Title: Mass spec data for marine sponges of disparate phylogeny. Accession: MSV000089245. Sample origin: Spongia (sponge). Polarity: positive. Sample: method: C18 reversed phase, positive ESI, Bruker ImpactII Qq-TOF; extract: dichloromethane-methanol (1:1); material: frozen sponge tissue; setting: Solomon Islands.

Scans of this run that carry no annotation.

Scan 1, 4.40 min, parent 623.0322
|m/z (Th)|rel_int|
|-----|-----|
|393.9687|293|
|413.9767|185|
|415.9724|190|
|455.9874|190|
|475.9947|223|
|477.9895|349|
|540.0055|687|
|558.0167|335|
|623.0323|999|

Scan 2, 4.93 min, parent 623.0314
|m/z (Th)|rel_int|
|-----|-----|
|393.9711|239|
|413.9783|215|
|455.9881|257|
|475.9941|408|
|477.9885|450|
|540.0071|844|
|558.0184|191|
|623.0333|999|

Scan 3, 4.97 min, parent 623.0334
|m/z (Th)|rel_int|
|-----|-----|
|331.9541|246|
|351.9587|203|
|393.9702|295|
|413.9774|225|
|415.9728|213|
|455.9871|264|
|475.9943|346|
|477.9909|390|
|540.0059|791|
|558.0161|290|
|623.0330|999|

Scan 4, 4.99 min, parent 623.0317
|m/z (Th)|rel_int|
|-----|-----|
|331.9523|238|
|393.9705|343|
|413.9778|188|
|455.9899|197|
|475.9944|266|
|477.9894|448|
|540.0073|823|
|558.0175|408|
|623.0329|999|

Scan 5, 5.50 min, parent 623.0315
|m/z (Th)|rel_int|
|-----|-----|
|331.9529|209|
|351.9600|202|
|393.9707|336|
|413.9763|195|
|415.9732|217|
|455.9874|261|
|475.9923|297|
|477.9898|523|
|540.0059|999|
|558.0179|246|
|623.0317|866|

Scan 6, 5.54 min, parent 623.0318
|m/z (Th)|rel_int|
|-----|-----|
|393.9713|266|
|413.9769|232|
|455.9877|286|
|475.9948|216|
|477.9895|432|
|540.0063|831|
|558.0165|284|
|623.0322|999|

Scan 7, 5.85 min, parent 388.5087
|m/z (Th)|rel_int|
|-----|-----|
|257.0933|568|
|258.1016|167|
|290.0748|660|
|305.0618|235|
|319.0752|167|
|332.0840|999|

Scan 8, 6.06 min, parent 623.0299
|m/z (Th)|rel_int|
|-----|-----|
|393.9720|275|
|413.9768|203|
|415.9723|200|
|455.9873|238|
|475.9931|281|
|477.9890|330|
|540.0049|758|
|558.0181|333|
|623.0326|999|

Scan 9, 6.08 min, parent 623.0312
|m/z (Th)|rel_int|
|-----|-----|
|393.9699|290|
|455.9888|211|
|475.9957|236|
|477.9901|333|
|540.0058|721|
|558.0159|249|
|623.0325|999|

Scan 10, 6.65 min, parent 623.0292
|m/z (Th)|rel_int|
|-----|-----|
|393.9685|278|
|413.9759|187|
|455.9875|276|
|475.9933|283|
|477.9897|320|
|540.0056|754|
|558.0193|328|
|623.0325|999|

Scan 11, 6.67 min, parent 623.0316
|m/z (Th)|rel_int|
|-----|-----|
|351.9600|246|
|393.9689|404|
|413.9763|323|
|475.9933|364|
|477.9889|632|
|540.0078|958|
|558.0164|394|
|623.0323|999|

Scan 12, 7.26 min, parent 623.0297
|m/z (Th)|rel_int|
|-----|-----|
|351.9602|196|
|393.9691|246|
|413.9758|202|
|455.9858|165|
|475.9943|257|
|477.9868|361|
|540.0057|701|
|558.0175|328|
|623.0323|999|

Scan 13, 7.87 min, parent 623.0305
|m/z (Th)|rel_int|
|-----|-----|
|331.9522|171|
|393.9702|311|
|413.9769|213|
|455.9897|232|
|475.9940|332|
|477.9886|379|
|540.0060|837|
|558.0166|293|
|623.0339|999|

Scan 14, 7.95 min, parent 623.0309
|m/z (Th)|rel_int|
|-----|-----|
|331.9543|167|
|393.9708|292|
|413.9775|219|
|415.9720|234|
|455.9865|221|
|475.9935|272|
|477.9897|345|
|540.0063|735|
|558.0183|320|
|623.0327|999|

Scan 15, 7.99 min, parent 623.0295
|m/z (Th)|rel_int|
|-----|-----|
|331.9533|196|
|393.9703|277|
|413.9777|198|
|415.9732|174|
|455.9874|279|
|475.9941|238|
|477.9882|382|
|540.0068|838|
|558.0176|324|
|623.0328|999|

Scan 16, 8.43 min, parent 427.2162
|m/z (Th)|rel_int|
|-----|-----|
|87.0258|42|
|95.0851|33|
|99.0435|999|
|100.0471|70|
|180.0658|30|
|191.1792|26|
|207.1855|25|
|243.1612|133|
|244.1650|27|
|245.1586|48|
|293.2036|28|
|329.1808|244|
|330.1837|46|
|331.1788|72|
|427.2173|929|

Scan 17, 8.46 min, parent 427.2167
|m/z (Th)|rel_int|
|-----|-----|
|87.0261|63|
|95.0848|33|
|99.0436|999|
|100.0469|51|
|135.1163|20|
|191.1786|57|
|192.0868|26|
|207.1846|33|
|243.1621|143|
|245.1596|33|
|293.2052|24|
|329.1808|160|
|330.1844|25|
|331.1781|49|
|341.1985|21|
|427.2174|581|

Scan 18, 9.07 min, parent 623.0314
|m/z (Th)|rel_int|
|-----|-----|
|331.9538|244|
|393.9711|336|
|415.9730|184|
|455.9883|188|
|475.9929|340|
|477.9902|510|
|540.0068|820|
|558.0157|285|
|623.0319|999|

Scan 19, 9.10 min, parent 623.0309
|m/z (Th)|rel_int|
|-----|-----|
|191.1788|177|
|275.1385|205|
|331.9536|209|
|393.9697|230|
|413.9765|161|
|415.9725|172|
|455.9883|259|
|475.9939|235|
|477.9892|355|
|540.0069|789|
|558.0170|293|
|623.0328|999|

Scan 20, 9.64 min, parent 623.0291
|m/z (Th)|rel_int|
|-----|-----|
|269.9370|176|
|331.9539|169|
|393.9704|433|
|415.9720|176|
|455.9875|297|
|475.9951|267|
|477.9890|417|
|540.0071|881|
|558.0176|359|
|623.0330|999|

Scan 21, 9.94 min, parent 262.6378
|m/z (Th)|rel_int|
|-----|-----|
|98.0058|83|
|99.0437|999|
|199.1198|350|
|200.1193|86|

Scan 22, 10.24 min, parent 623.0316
|m/z (Th)|rel_int|
|-----|-----|
|393.9714|217|
|455.9876|260|
|475.9945|303|
|477.9892|381|
|540.0072|886|
|558.0171|278|
|623.0324|999|

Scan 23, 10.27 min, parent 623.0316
|m/z (Th)|rel_int|
|-----|-----|
|331.9536|202|
|393.9718|298|
|413.9760|210|
|455.9872|278|
|475.9922|282|
|477.9898|325|
|540.0057|733|
|558.0172|294|
|623.0321|999|

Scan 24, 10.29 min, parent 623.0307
|m/z (Th)|rel_int|
|-----|-----|
|331.9520|188|
|393.9713|266|
|413.9771|188|
|455.9875|310|
|475.9951|238|
|477.9893|409|
|540.0067|905|
|558.0173|305|
|623.0330|999|

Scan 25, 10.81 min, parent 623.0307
|m/z (Th)|rel_int|
|-----|-----|
|331.9536|193|
|393.9686|327|
|413.9775|174|
|455.9882|236|
|475.9932|251|
|477.9893|417|
|540.0063|777|
|558.0165|317|
|623.0327|999|

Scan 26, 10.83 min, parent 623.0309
|m/z (Th)|rel_int|
|-----|-----|
|393.9697|318|
|413.9765|180|
|455.9898|231|
|475.9942|304|
|477.9891|404|
|540.0056|999|
|558.0172|289|
|623.0333|935|

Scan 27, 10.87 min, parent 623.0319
|m/z (Th)|rel_int|
|-----|-----|
|351.9596|192|
|393.9715|316|
|413.9773|176|
|415.9743|175|
|455.9868|185|
|475.9941|288|
|477.9904|445|
|540.0071|796|
|558.0176|360|
|623.0315|999|

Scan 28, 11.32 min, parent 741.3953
|m/z (Th)|rel_int|
|-----|-----|
|189.0155|139|
|190.0195|12|
|191.1794|71|
|379.1877|999|
|380.1914|250|
|380.2412|33|
|381.1941|32|
|385.1986|33|

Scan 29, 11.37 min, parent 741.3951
|m/z (Th)|rel_int|
|-----|-----|
|189.0151|130|
|191.1788|98|
|192.1834|13|
|379.1873|999|
|380.1909|219|
|380.2430|36|
|381.1955|29|
|385.1987|41|

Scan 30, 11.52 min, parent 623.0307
|m/z (Th)|rel_int|
|-----|-----|
|393.9699|390|
|475.9935|398|
|477.9891|492|
|540.0066|919|
|558.0171|447|
|623.0327|999|
